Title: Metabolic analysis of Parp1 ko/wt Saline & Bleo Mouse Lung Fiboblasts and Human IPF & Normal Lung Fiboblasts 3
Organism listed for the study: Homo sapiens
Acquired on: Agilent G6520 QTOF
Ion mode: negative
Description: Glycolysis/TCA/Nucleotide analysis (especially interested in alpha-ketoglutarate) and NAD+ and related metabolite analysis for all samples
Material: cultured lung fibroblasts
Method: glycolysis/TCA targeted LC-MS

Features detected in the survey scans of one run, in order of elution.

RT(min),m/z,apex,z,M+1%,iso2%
10.82,325.019,1.9e3,-,-,-
10.82,183.962,1.1e3,-,-,-
10.82,202.053,8.4e2,-,-,-
10.83,155.064,2.1e3,-,-,-
10.83,345.088,1.6e3,-,-,-
10.83,276.048,9.6e2,-,-,-
10.87,210.931,1.7e3,-,-,-
10.87,261.126,9.3e2,-,-,-
10.87,437.264,8.7e2,-,-,-
10.88,604.237,1.9e3,1,29,37
10.88,242.078,1.2e3,-,-,-
10.88,174.990,8.5e2,-,-,-
10.88,470.252,8.1e2,-,-,-
10.88,761.330,7.8e2,-,-,-
10.90,210.934,1.9e3,-,-,-
10.90,286.917,1.1e3,-,-,-
10.90,333.957,8.2e2,-,-,-
10.92,546.279,2.4e3,-,-,-
10.92,212.020,1.4e3,-,-,-
10.92,132.011,1.0e3,-,-,-
10.93,152.996,1.4e3,-,-,-
10.93,626.222,1.2e3,1,29,-
10.93,628.231,7.9e2,-,-,-
10.93,361.044,7.6e2,-,-,-
10.95,132.048,1.8e3,-,-,-
10.97,580.236,1.0e3,-,-,-
10.97,298.997,8.6e2,-,-,-
10.97,285.098,8.1e2,-,-,-
10.98,274.046,3.3e3,-,-,-
10.98,114.020,2.7e3,-,-,-
10.98,429.104,1.3e3,-,-,-
11.00,509.043,2.0e3,-,-,-
11.00,262.058,1.3e3,-,-,-
11.00,568.999,1.1e3,-,-,-
11.00,626.956,1.0e3,-,-,-
11.00,884.008,9.5e2,-,-,-
11.00,684.915,9.2e2,-,-,-
11.00,146.065,9.0e2,-,-,-
11.00,95.024,7.8e2,-,-,-
11.02,189.006,2.8e3,-,-,-
